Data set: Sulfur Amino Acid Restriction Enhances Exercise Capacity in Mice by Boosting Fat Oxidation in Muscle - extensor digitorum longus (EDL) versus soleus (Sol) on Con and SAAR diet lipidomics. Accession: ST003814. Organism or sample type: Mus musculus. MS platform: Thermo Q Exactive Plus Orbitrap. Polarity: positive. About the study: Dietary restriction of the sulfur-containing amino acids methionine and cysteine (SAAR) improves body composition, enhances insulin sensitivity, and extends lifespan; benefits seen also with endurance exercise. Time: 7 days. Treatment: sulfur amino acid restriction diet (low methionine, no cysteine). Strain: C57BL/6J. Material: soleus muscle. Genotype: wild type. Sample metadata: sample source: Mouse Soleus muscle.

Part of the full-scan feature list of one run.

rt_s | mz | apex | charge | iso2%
520 | 538.483 | 8.0e5 | 1 | -
520 | 451.378 | 7.5e5 | 1 | -
520 | 502.389 | 7.2e5 | - | -
520 | 510.451 | 5.3e5 | 1 | -
520 | 468.404 | 5.3e5 | 1 | -
520 | 667.478 | 4.6e5 | - | -
520 | 433.328 | 4.6e5 | - | -
520 | 453.393 | 4.5e5 | - | -
520 | 372.347 | 4.0e5 | - | -
520 | 356.352 | 3.1e5 | - | -
523 | 416.336 | 2.0e6 | 1 | -
523 | 406.367 | 2.0e6 | - | -
523 | 480.344 | 1.1e6 | 1 | -
523 | 394.367 | 1.0e6 | 1 | -
523 | 380.352 | 9.6e5 | 1 | -
523 | 482.360 | 8.2e5 | - | -
523 | 344.315 | 8.0e5 | - | -
523 | 480.308 | 7.9e5 | 1 | -
523 | 902.538 | 7.5e5 | 1 | -
523 | 498.415 | 6.0e5 | 1 | -
523 | 690.457 | 5.0e5 | 1 | -
523 | 716.551 | 4.2e5 | - | -
523 | 411.346 | 4.0e5 | - | -
523 | 500.430 | 3.8e5 | - | -
523 | 428.279 | 3.7e5 | - | -
523 | 273.257 | 3.3e5 | - | -
524 | 482.405 | 2.5e6 | 1 | -
524 | 253.252 | 1.6e6 | 1 | -
524 | 645.465 | 4.5e5 | 2 | -
524 | 587.232 | 4.0e5 | - | -
524 | 327.289 | 3.9e5 | - | -
524 | 570.472 | 3.2e5 | - | -
524 | 343.187 | 3.1e5 | - | -
525 | 439.377 | 2.2e6 | 1 | -
525 | 456.404 | 1.4e6 | 1 | -
525 | 510.355 | 1.3e6 | 1 | -
525 | 650.438 | 5.2e5 | 1 | -
527 | 299.258 | 2.4e6 | 1 | -
527 | 319.284 | 2.3e6 | 1 | -
527 | 341.266 | 1.2e6 | 1 | -
527 | 461.360 | 6.9e5 | 1 | -
527 | 672.525 | 6.2e5 | 1 | -
527 | 478.389 | 5.5e5 | 1 | -
527 | 336.310 | 5.3e5 | - | -
527 | 285.161 | 4.0e5 | - | -
527 | 623.452 | 3.9e5 | 2 | -
527 | 886.544 | 3.3e5 | - | -
528 | 450.355 | 1.2e6 | 1 | -
528 | 395.351 | 6.1e5 | 1 | -
528 | 293.208 | 5.7e5 | - | -
528 | 556.457 | 3.5e5 | - | -
528 | 369.336 | 3.1e5 | - | -
530 | 352.320 | 2.0e6 | 1 | -
530 | 334.237 | 1.7e6 | 1 | -
530 | 267.268 | 1.2e6 | - | -
530 | 393.372 | 1.2e6 | 1 | -
530 | 333.299 | 7.5e5 | - | -
530 | 375.361 | 6.5e5 | - | -
530 | 433.365 | 4.4e5 | - | -
530 | 672.422 | 4.1e5 | - | -
530 | 285.242 | 3.9e5 | - | -
530 | 601.439 | 3.5e5 | 2 | -
531 | 438.378 | 2.2e6 | - | -
531 | 631.469 | 1.1e6 | 1 | -
531 | 293.174 | 8.1e5 | - | -
531 | 384.383 | 7.2e5 | - | -
531 | 407.351 | 5.9e5 | 1 | -
531 | 952.502 | 5.5e5 | 1 | -
531 | 526.446 | 4.5e5 | 1 | -
531 | 276.172 | 4.3e5 | - | -
531 | 443.334 | 3.7e5 | - | -
531 | 920.513 | 3.5e5 | 1 | -
532 | 350.198 | 2.0e6 | - | -
532 | 438.297 | 1.5e6 | 1 | -
532 | 664.418 | 7.9e5 | 1 | -
532 | 377.232 | 5.7e5 | - | -
532 | 388.105 | 5.0e5 | - | -
532 | 962.560 | 4.6e5 | 1 | -
534 | 323.175 | 2.5e6 | 1 | -
534 | 322.167 | 1.0e6 | 1 | -
534 | 628.499 | 7.5e5 | 1 | -
534 | 385.378 | 5.7e5 | 1 | -
534 | 447.382 | 3.4e5 | - | -
534 | 579.426 | 3.3e5 | 2 | -
535 | 409.367 | 1.4e6 | 1 | -
535 | 426.394 | 9.1e5 | 1 | -
535 | 337.252 | 9.1e5 | 1 | -
535 | 355.262 | 7.7e5 | 1 | -
535 | 337.190 | 6.8e5 | - | -
535 | 333.278 | 6.6e5 | 1 | -
535 | 391.356 | 6.2e5 | - | -
535 | 680.412 | 3.6e5 | - | -
535 | 377.185 | 3.5e5 | - | -
535 | 593.385 | 3.1e5 | - | -
537 | 297.239 | 7.9e5 | - | -
537 | 704.449 | 5.2e5 | 1 | -
537 | 275.258 | 3.5e5 | - | -
537 | 557.413 | 3.0e5 | 2 | -
540 | 323.294 | 2.5e6 | 1 | -
540 | 313.215 | 1.2e6 | 1 | -
540 | 584.473 | 1.1e6 | 1 | -
540 | 311.200 | 5.0e5 | - | -
540 | 265.195 | 4.4e5 | - | -
540 | 696.444 | 4.2e5 | - | -
540 | 624.387 | 3.8e5 | - | -
540 | 311.255 | 3.3e5 | - | -
541 | 394.352 | 1.2e6 | - | -
541 | 251.046 | 1.1e6 | - | -
541 | 337.309 | 5.7e5 | - | -
541 | 251.179 | 4.3e5 | - | -
541 | 399.307 | 3.7e5 | - | -
542 | 442.388 | 2.2e6 | - | -
542 | 704.436 | 1.3e6 | 1 | -
542 | 690.457 | 8.8e5 | 1 | -
542 | 297.278 | 7.5e5 | 1 | -
542 | 377.325 | 6.4e5 | - | -
542 | 315.232 | 6.2e5 | - | -
542 | 338.268 | 6.0e5 | - | -
542 | 298.274 | 5.9e5 | - | -
542 | 524.467 | 5.9e5 | 1 | -
542 | 343.224 | 4.5e5 | 1 | -
542 | 494.456 | 4.0e5 | - | -
542 | 512.467 | 3.9e5 | - | -
542 | 375.289 | 3.0e5 | - | -
544 | 608.392 | 2.7e6 | 1 | -
544 | 508.472 | 6.5e5 | 1 | -
544 | 512.431 | 6.3e5 | 1 | -
544 | 472.399 | 4.4e5 | - | -
544 | 438.394 | 3.7e5 | - | -
544 | 709.391 | 3.2e5 | - | -
545 | 464.313 | 1.2e6 | 1 | -
545 | 357.278 | 1.2e6 | 1 | -
545 | 822.499 | 5.2e5 | - | -
545 | 252.091 | 3.1e5 | - | -
547 | 540.447 | 1.4e6 | 1 | -
547 | 277.213 | 1.3e6 | 1 | -
547 | 654.397 | 5.6e5 | 1 | -
547 | 255.231 | 5.0e5 | - | -
548 | 393.335 | 6.8e5 | 1 | -
548 | 604.360 | 5.7e5 | 1 | -
548 | 341.208 | 5.3e5 | - | -
548 | 622.407 | 3.4e5 | - | -
549 | 325.213 | 1.5e6 | 1 | -
549 | 402.336 | 8.3e5 | 1 | -
549 | 337.346 | 4.3e5 | - | -
549 | 418.331 | 3.7e5 | - | -
551 | 362.185 | 3.0e6 | 1 | -
551 | 263.236 | 2.9e6 | 1 | -
551 | 333.315 | 8.1e5 | 1 | -
551 | 379.237 | 5.6e5 | - | -
551 | 355.281 | 4.8e5 | - | -
551 | 324.232 | 3.9e5 | - | -
551 | 348.289 | 3.7e5 | - | -
551 | 813.572 | 3.5e5 | 2 | -
551 | 390.336 | 3.3e5 | - | -
551 | 450.430 | 3.3e5 | - | -
552 | 420.331 | 2.6e6 | 1 | -
552 | 421.367 | 1.8e6 | 1 | -
552 | 468.441 | 8.1e5 | 1 | -
552 | 425.287 | 7.6e5 | - | -
552 | 804.488 | 7.6e5 | 1 | -
552 | 443.392 | 5.8e5 | - | -
552 | 427.389 | 4.1e5 | - | -
552 | 282.279 | 3.9e5 | - | -
552 | 791.559 | 3.6e5 | 2 | -
552 | 250.086 | 3.4e5 | - | -
554 | 566.345 | 2.4e6 | 1 | -
554 | 496.420 | 1.8e6 | 1 | -
554 | 413.208 | 4.4e5 | - | -
554 | 644.391 | 3.8e5 | - | -
554 | 694.428 | 3.8e5 | 1 | -
554 | 280.263 | 3.3e5 | - | -
554 | 920.687 | 3.3e5 | 1 | -
554 | 502.410 | 3.1e5 | - | -
555 | 315.174 | 1.4e6 | 1 | -
555 | 363.206 | 8.4e5 | 1 | -
555 | 389.268 | 6.2e5 | - | -
555 | 769.546 | 4.2e5 | 2 | -
555 | 337.156 | 3.7e5 | - | -
556 | 259.242 | 1.8e6 | 1 | -
556 | 269.247 | 1.6e6 | 1 | -
556 | 697.644 | 9.7e5 | 1 | -
556 | 650.402 | 7.9e5 | 1 | -
556 | 480.404 | 7.2e5 | 1 | -
556 | 634.407 | 5.0e5 | 1 | -
556 | 660.423 | 4.7e5 | 1 | -
556 | 740.551 | 4.1e5 | 1 | -
556 | 253.158 | 3.3e5 | - | -
556 | 626.483 | 3.3e5 | - | -
556 | 345.206 | 3.2e5 | - | -
558 | 375.323 | 3.1e6 | 1 | -
558 | 452.446 | 1.6e6 | 1 | -
558 | 370.367 | 1.5e6 | 1 | -
558 | 398.399 | 9.9e5 | 1 | -
558 | 253.195 | 7.0e5 | - | -
558 | 379.284 | 4.9e5 | - | -
558 | 403.284 | 4.6e5 | - | -
558 | 790.509 | 4.5e5 | 1 | -
558 | 876.661 | 3.6e5 | - | -
558 | 335.330 | 3.2e5 | - | -
